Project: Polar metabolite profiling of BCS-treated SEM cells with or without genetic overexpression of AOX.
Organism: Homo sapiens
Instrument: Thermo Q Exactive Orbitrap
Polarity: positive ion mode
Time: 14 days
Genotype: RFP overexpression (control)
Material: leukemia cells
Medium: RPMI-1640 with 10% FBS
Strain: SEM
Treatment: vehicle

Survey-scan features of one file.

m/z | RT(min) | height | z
159.076 | 4.89 | 8.9e4 | -
245.095 | 4.89 | 8.3e4 | -
428.019 | 4.89 | 5.3e4 | -
125.096 | 4.89 | 4.3e4 | -
89.996 | 4.91 | 3.3e5 | -
414.041 | 4.91 | 2.5e5 | -
158.117 | 4.91 | 2.1e5 | -
90.108 | 4.91 | 1.0e5 | -
436.931 | 4.91 | 8.2e4 | -
380.983 | 4.91 | 6.8e4 | -
414.072 | 4.91 | 5.3e4 | -
177.112 | 4.91 | 4.8e4 | -
406.013 | 4.91 | 4.8e4 | -
338.018 | 4.91 | 4.6e4 | -
368.262 | 4.91 | 4.6e4 | -
137.096 | 4.91 | 3.9e4 | -
291.252 | 4.91 | 3.7e4 | -
394.014 | 4.94 | 4.5e4 | -
229.154 | 4.94 | 4.1e4 | -
414.233 | 4.96 | 1.1e5 | -
122.006 | 4.96 | 6.9e4 | -
293.040 | 4.96 | 4.9e4 | -
584.019 | 4.96 | 3.9e4 | -
214.032 | 4.96 | 3.5e4 | -
285.205 | 4.96 | 3.5e4 | -
176.103 | 4.99 | 1.0e5 | -
149.063 | 4.99 | 7.2e4 | -
280.161 | 4.99 | 7.1e4 | -
418.944 | 4.99 | 4.8e4 | -
310.229 | 4.99 | 4.5e4 | -
791.959 | 4.99 | 3.8e4 | -
681.474 | 4.99 | 3.8e4 | -
381.965 | 4.99 | 3.7e4 | -
413.779 | 5.01 | 1.6e5 | -
392.982 | 5.01 | 6.0e4 | -
215.138 | 5.01 | 4.5e4 | -
832.234 | 5.01 | 3.9e4 | -
111.081 | 5.03 | 3.7e5 | -
199.116 | 5.03 | 9.2e4 | -
269.076 | 5.03 | 6.9e4 | -
